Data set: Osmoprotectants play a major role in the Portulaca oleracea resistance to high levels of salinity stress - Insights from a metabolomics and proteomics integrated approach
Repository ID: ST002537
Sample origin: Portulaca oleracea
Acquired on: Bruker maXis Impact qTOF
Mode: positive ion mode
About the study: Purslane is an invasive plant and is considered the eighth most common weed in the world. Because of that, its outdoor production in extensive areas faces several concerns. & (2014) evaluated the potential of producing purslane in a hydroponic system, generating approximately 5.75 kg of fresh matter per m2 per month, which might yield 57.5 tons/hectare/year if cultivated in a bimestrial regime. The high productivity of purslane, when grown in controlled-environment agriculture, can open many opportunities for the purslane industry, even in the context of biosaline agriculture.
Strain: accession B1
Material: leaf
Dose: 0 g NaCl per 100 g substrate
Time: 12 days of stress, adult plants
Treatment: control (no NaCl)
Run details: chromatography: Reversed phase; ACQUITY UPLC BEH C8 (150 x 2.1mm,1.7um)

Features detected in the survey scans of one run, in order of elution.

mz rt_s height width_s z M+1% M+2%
279.2 878 1.7e3 6 - - -
139.0 878 1.4e3 3 - - -
296.3 879 2.3e3 22 - - -
134.0 879 1.5e3 2 - - -
79.0 879 1.1e3 3 - - -
185.0 879 1.8e3 29 - - -
122.0 879 1.6e3 7 - - -
258.9 879 1.5e3 7 - - -
97.5 880 2.0e3 21 - - -
124.1 880 2.6e3 16 - - -
286.9 880 1.4e3 8 - - -
144.0 881 3.1e3 44 - - -
146.0 881 1.1e3 2 - - -
178.1 881 1.3e3 3 - - -
309.1 883 1.8e3 8 - - -
162.0 883 2.8e3 38 - - -
235.2 883 2.3e3 4 - - -
245.9 884 2.6e3 32 - - -
117.0 884 2.0e3 39 - - -
323.1 884 1.4e3 7 - - -
479.2 885 1.8e3 18 - - -
457.3 886 1.9e3 5 - - -
97.5 886 1.5e3 5 - - -
215.9 886 1.6e3 3 - - -
96.0 886 1.4e3 4 - - -
149.0 887 2.7e3 4 - - -
316.3 887 2.5e3 5 - - -
134.0 887 1.5e3 4 - - -
279.9 887 1.2e3 4 - - -
100.0 887 1.7e3 4 - - -
323.1 887 1.5e3 8 - - -
124.1 888 2.7e3 3 - - -
183.0 888 1.8e3 9 - - -
339.3 888 1.3e3 3 - - -
309.1 889 1.6e3 4 - - -
201.0 889 2.6e3 38 - - -
109.0 889 1.5e3 7 - - -
134.0 889 1.5e3 6 - - -
395.2 889 2.3e3 5 - - -
139.0 889 1.5e3 3 - - -
112.0 889 1.4e3 4 - - -
479.2 890 1.6e3 3 - - -
117.5 890 1.3e3 4 - - -
312.4 891 1.7e3 12 - - -
97.5 892 1.9e3 8 - - -
365.1 892 2.5e3 6 - - -
291.3 892 1.5e3 3 - - -
124.1 892 2.8e3 4 - - -
226.2 892 1.3e3 5 - - -
163.1 892 1.2e3 4 - - -
339.3 893 1.2e3 4 - - -
313.2 893 2.4e3 5 - - -
357.3 893 2.7e3 5 - - -
141.1 894 1.9e3 50 - - -
183.0 895 1.9e3 6 - - -
121.1 896 1.3e3 2 - - -
312.4 896 1.7e3 4 - - -
85.1 896 1.8e3 6 - - -
222.0 898 1.4e3 3 - - -
141.2 899 2.0e3 7 - - -
360.1 899 1.8e3 5 - - -
345.1 899 1.6e3 6 - - -
310.3 899 1.4e3 5 - - -
100.1 900 1.5e3 6 - - -
141.2 900 2.0e3 7 - - -
522.1 900 1.7e3 8 - - -
378.2 900 1.6e3 7 - - -
183.0 900 1.5e3 3 - - -
281.2 900 1.3e3 3 - - -
312.4 900 1.5e3 2 - - -
383.2 903 1.9e3 7 - - -
280.2 903 1.9e3 5 - - -
195.1 903 1.1e3 3 - - -
276.1 904 2.8e3 4 - - -
288.1 904 1.3e3 2 - - -
420.1 905 1.9e3 4 - - -
672.5 905 1.7e3 6 - - -
162.0 905 1.5e3 12 - - -
446.2 905 2.2e3 3 - - -
446.7 905 1.4e3 2 - - -
316.1 906 3.0e3 4 - - -
294.1 906 2.0e3 4 - - -
339.3 907 1.3e3 4 - - -
523.6 907 1.3e3 4 - - -
100.1 908 1.4e3 5 - - -
368.4 909 2.5e3 37 - - -
273.2 910 2.5e3 4 - - -
494.6 910 1.6e3 14 - - -
551.6 910 1.7e3 5 - - -
393.3 910 1.5e3 2 - - -
150.1 911 1.3e3 3 - - -
201.0 911 1.7e3 7 - - -
317.3 912 1.7e3 4 - - -
361.3 912 1.7e3 14 - - -
339.3 913 2.0e3 15 - - -
265.3 913 1.9e3 5 - - -
283.3 914 2.3e3 5 - - -
256.3 914 1.2e3 6 - - -
771.5 914 1.5e3 4 - - -
238.1 915 1.7e3 18 - - -
766.5 915 2.4e3 5 - - -
226.2 916 2.2e3 19 - - -
226.2 916 2.0e3 33 - - -
280.3 916 1.2e3 2 - - -
353.3 917 1.4e3 4 - - -
323.1 917 1.9e3 41 - - -
727.5 918 2.3e3 6 - - -
317.3 918 1.8e3 7 - - -
699.4 919 1.5e3 3 - - -
349.3 919 2.0e3 2 - - -
162.0 919 1.4e3 4 - - -
371.3 920 2.8e3 1 - - -
573.4 920 1.4e3 2 - - -
655.4 920 2.6e3 7 - - -
205.1 921 3.0e3 5 - - -
257.2 921 2.8e3 4 - - -
640.4 921 2.4e3 5 - - -
283.2 921 1.2e3 3 - - -
730.5 921 2.1e3 7 - - -
529.4 921 1.7e3 5 - - -
435.3 921 1.6e3 18 - - -
219.1 921 2.5e3 3 - - -
331.1 921 1.7e3 4 - - -
293.2 921 1.7e3 2 - - -
556.4 921 1.5e3 10 - - -
195.1 922 1.8e3 8 - - -
567.3 922 2.3e3 5 - - -
596.4 922 2.0e3 4 - - -
393.3 922 1.8e3 11 - - -
512.4 922 1.7e3 14 - - -
429.3 923 2.0e3 8 - - -
370.3 924 2.2e3 5 - - -
459.3 924 2.0e3 5 - - -
523.5 924 1.9e3 16 - - -
485.3 924 2.3e3 4 - - -
414.3 924 2.9e3 5 - - -
391.2 924 1.7e3 4 - - -
328.3 924 1.2e3 5 - - -
479.3 925 2.0e3 3 - - -
319.3 925 2.0e3 2 - - -
144.0 925 1.3e3 7 - - -
353.3 925 2.0e3 6 - - -
271.2 925 1.9e3 3 - - -
638.4 926 2.5e3 19 - - -
363.3 926 1.4e3 4 - - -
421.1 926 1.2e3 3 - - -
329.2 926 2.4e3 4 - - -
385.3 926 2.0e3 11 - - -
403.2 927 1.7e3 2 - - -
162.0 927 1.3e3 4 - - -
393.3 927 1.3e3 3 - - -
341.3 928 2.1e3 14 - - -
237.2 928 1.4e3 1 - - -
551.6 928 2.2e3 18 - - -
556.4 928 1.4e3 4 - - -
283.2 928 1.1e3 2 - - -
537.9 929 1.5e3 4 - - -
429.3 929 1.4e3 4 - - -
523.6 930 1.9e3 32 - - -
349.2 930 1.3e3 3 - - -
363.3 930 1.2e3 3 - - -
658.5 931 1.4e3 5 - - -
89.0 932 1.5e3 7 - - -
482.4 932 1.2e3 2 - - -
393.3 933 2.2e3 1 - - -
569.4 934 2.6e3 30 - - -
250.2 934 1.6e3 12 - - -
600.5 934 1.5e3 4 - - -
107.0 934 1.4e3 4 - - -
162.0 934 1.9e3 4 - - -
243.2 934 1.8e3 2 - - -
515.9 934 1.7e3 8 - - -
570.5 935 1.9e3 7 - - -
493.9 935 2.0e3 10 - - -
549.4 935 1.8e3 15 - - -
494.5 935 1.1e3 2 - - -
349.2 935 1.4e3 7 - - -
570.5 936 2.7e3 3 - - -
399.3 936 1.8e3 13 - - -
527.4 936 1.4e3 8 - - -
393.3 936 1.6e3 3 - - -
100.1 937 2.2e3 56 - - -
141.1 937 1.5e3 4 - - -
242.2 937 1.5e3 5 - - -
397.3 937 1.3e3 5 - - -
637.9 937 3.0e3 23 - - -
307.2 937 2.0e3 4 - - -
399.3 938 2.4e3 1 - - -
283.2 938 1.4e3 10 - - -
788.5 938 1.9e3 5 - - -
238.1 938 1.9e3 21 - - -
144.0 938 1.6e3 4 - - -
560.4 938 1.6e3 4 - - -
604.4 938 1.4e3 4 - - -
424.4 939 1.4e3 6 - - -
385.2 939 2.6e3 9 - - -
585.4 939 2.0e3 25 - - -
634.5 939 1.3e3 3 - - -
239.1 939 1.6e3 5 - - -
635.4 940 2.6e3 2 - - -
393.3 940 1.5e3 3 - - -
96.0 940 2.7e3 87 - - -
552.4 940 1.9e3 5 - - -
551.9 940 1.8e3 3 - - -
309.2 940 3.0e3 4 - - -
280.3 941 3.0e3 6 - - -
344.3 941 1.7e3 4 - - -
725.5 941 1.2e3 6 - - -
245.1 941 1.5e3 4 - - -
707.5 941 1.4e3 8 - - -
780.6 941 1.4e3 2 - - -
393.3 941 1.3e3 3 - - -
507.3 941 1.2e3 3 - - -
694.4 942 2.4e3 5 - - -
651.4 942 1.7e3 4 - - -
664.5 942 1.2e3 3 - - -
635.5 942 3.1e3 13 - - -
263.2 942 2.2e3 6 - - -
551.6 942 2.0e3 55 - - -
250.2 942 1.7e3 3 - - -
699.4 942 1.2e3 2 - - -
532.4 943 1.4e3 5 - - -
144.0 943 1.9e3 11 - - -
655.3 943 1.9e3 3 - - -
644.5 944 2.0e3 5 - - -
421.3 944 1.8e3 3 - - -
611.3 944 2.9e3 5 - - -
605.4 944 2.1e3 4 - - -
256.3 944 2.0e3 28 - - -
527.4 944 2.0e3 7 - - -
659.5 944 1.5e3 7 - - -
576.4 944 1.5e3 5 - - -
568.3 944 1.5e3 3 - - -
162.0 945 1.7e3 9 - - -
141.1 945 1.6e3 5 - - -
169.0 945 1.5e3 6 - - -
239.1 945 1.4e3 3 - - -
488.4 945 1.6e3 6 - - -
563.3 945 2.5e3 4 - - -
186.0 945 1.4e3 3 - - -
561.4 946 2.4e3 6 - - -
530.4 946 1.7e3 9 - - -
371.1 946 1.6e3 7 - - -
577.4 946 1.6e3 5 - - -
100.5 946 1.5e3 6 - - -
107.0 946 1.4e3 2 - - -
474.3 946 1.2e3 4 - - -
518.3 947 2.6e3 5 - - -
421.3 947 2.4e3 4 - - -
557.4 947 1.8e3 4 - - -
439.4 947 1.2e3 2 - - -
283.2 947 1.2e3 2 - - -
479.2 947 3.0e3 5 - - -
435.2 947 2.0e3 5 - - -
533.3 947 1.9e3 2 - - -
628.2 947 1.6e3 6 - - -
507.9 948 2.7e3 18 - - -
638.4 948 1.8e3 5 - - -
393.3 948 1.6e3 6 - - -
451.4 948 2.2e3 5 - - -
150.1 948 1.8e3 14 - - -
489.3 948 2.5e3 5 - - -
488.4 948 2.1e3 6 - - -
250.2 948 2.0e3 12 - - -
425.4 948 1.9e3 5 - - -
693.5 948 1.3e3 3 - - -
445.3 949 2.4e3 5 - - -
723.5 949 1.1e3 3 - - -
421.3 949 3.0e3 2 - - -
107.1 949 2.0e3 2 - - -
162.0 949 1.5e3 5 - - -
336.3 949 1.4e3 2 - - -
510.3 949 1.5e3 6 - - -
401.3 950 2.9e3 5 - - -
98.5 950 1.7e3 18 - - -
663.5 951 2.6e3 23 - - -
393.3 951 1.9e3 3 - - -
403.2 951 1.6e3 4 - - -
546.4 951 1.5e3 5 - - -
707.5 951 1.6e3 9 - - -
407.3 951 2.5e3 2 - - -
508.4 951 1.8e3 9 - - -
334.3 951 1.4e3 14 - - -
659.5 952 1.8e3 5 - - -
245.1 952 1.6e3 7 - - -
590.4 952 1.5e3 5 - - -
371.3 952 1.9e3 8 - - -
679.4 952 1.6e3 8 - - -
702.5 953 2.5e3 30 - - -
268.3 953 1.8e3 2 - - -
370.3 953 2.1e3 5 - - -
427.2 953 2.0e3 4 - - -
486.4 953 1.3e3 3 - - -
393.3 953 2.2e3 5 - - -
637.3 954 2.5e3 4 1 56 -
103.1 954 1.3e3 4 - - -
134.0 954 1.2e3 2 - - -
723.5 954 1.1e3 3 - - -
664.5 954 1.7e3 7 - - -
349.2 955 1.8e3 12 - - -
754.5 955 1.3e3 12 - - -
754.0 956 1.6e3 5 - - -
700.6 956 2.0e3 7 - - -
591.4 956 2.5e3 24 - - -
194.1 956 1.6e3 3 - - -
659.5 957 1.3e3 2 - - -
371.2 957 2.3e3 2 - - -
485.9 957 1.9e3 6 - - -
422.4 957 1.5e3 9 - - -
256.3 957 2.3e3 20 - - -
393.3 957 2.1e3 2 - - -
134.0 957 1.7e3 7 - - -
81.0 957 1.5e3 11 - - -
147.0 957 1.5e3 4 - - -
261.9 958 1.4e3 6 - - -
394.4 958 2.8e3 24 - - -
577.9 958 2.5e3 6 - - -
239.1 958 1.5e3 5 - - -
590.4 958 1.3e3 5 - - -
686.5 958 1.9e3 2 - - -
415.3 959 2.5e3 22 - - -
465.4 959 2.2e3 26 - - -
383.3 959 1.2e3 4 - - -
584.5 959 1.8e3 12 - - -
580.4 959 2.3e3 24 - - -
523.6 959 1.5e3 8 - - -
459.3 960 2.6e3 19 - - -
503.3 960 2.5e3 26 - - -
245.2 960 2.2e3 4 - - -
144.0 960 2.0e3 42 - - -
656.5 960 1.9e3 5 - - -
109.5 960 1.6e3 7 - - -
98.5 960 1.5e3 6 - - -
150.1 960 1.4e3 7 - - -
357.2 960 1.0e3 3 - - -
642.5 960 2.7e3 4 - - -
194.1 960 2.0e3 11 - - -
647.4 960 1.6e3 3 - - -
603.4 961 2.3e3 5 - - -
245.2 961 2.0e3 5 - - -
599.5 961 1.5e3 3 - - -
723.5 961 1.4e3 2 - - -
383.3 961 1.4e3 2 - - -
393.3 961 1.8e3 5 - - -
554.4 962 2.9e3 4 - - -
327.2 962 1.5e3 2 - - -
577.4 962 3.0e3 21 - - -
559.4 962 2.6e3 5 - - -
612.5 962 1.9e3 11 - - -
619.4 963 2.3e3 10 - - -
515.4 963 2.0e3 5 - - -
663.5 963 1.5e3 11 - - -
582.4 963 1.4e3 3 - - -
510.4 964 1.6e3 2 - - -
659.5 964 1.2e3 3 - - -
385.3 964 2.3e3 11 - - -
407.3 964 1.8e3 3 - - -
239.1 965 2.7e3 12 - - -
150.1 965 1.5e3 8 - - -
81.0 965 1.5e3 3 - - -
422.4 965 1.2e3 2 - - -
353.3 965 1.4e3 2 - - -
427.2 966 1.8e3 3 - - -
524.5 966 1.6e3 3 - - -
568.5 966 1.6e3 8 - - -
532.4 966 1.5e3 2 - - -
393.3 967 2.8e3 7 - - -
371.3 967 2.3e3 9 - - -
590.4 967 1.2e3 5 - - -
385.3 968 2.3e3 8 - - -
754.0 968 2.2e3 60 - - -
485.4 968 1.6e3 4 - - -
501.4 968 1.4e3 9 - - -
546.4 968 1.4e3 6 - - -
109.5 969 2.2e3 2 - - -
441.4 969 2.0e3 10 - - -
594.9 970 1.3e3 3 - - -
289.1 970 1.6e3 2 - - -
723.5 970 1.3e3 2 - - -
383.3 971 1.4e3 2 - - -
496.4 971 1.3e3 5 - - -
284.3 971 2.8e3 60 - - -
457.3 971 1.6e3 6 - - -
694.5 971 1.3e3 2 - - -
160.0 971 1.8e3 10 - - -
469.3 972 2.7e3 8 - - -
256.3 972 2.6e3 14 - - -
98.5 972 1.2e3 2 - - -
457.3 972 1.6e3 3 - - -
694.0 973 2.4e3 50 - - -
501.4 973 1.6e3 5 - - -
250.2 973 2.4e3 46 - - -
457.3 973 2.0e3 16 - - -
477.8 973 1.5e3 2 - - -
696.5 974 2.5e3 39 - - -
91.0 974 1.8e3 23 - - -
100.1 974 1.4e3 3 - - -
452.4 974 1.3e3 4 - - -
162.0 974 2.4e3 23 - - -
339.3 975 1.5e3 5 - - -
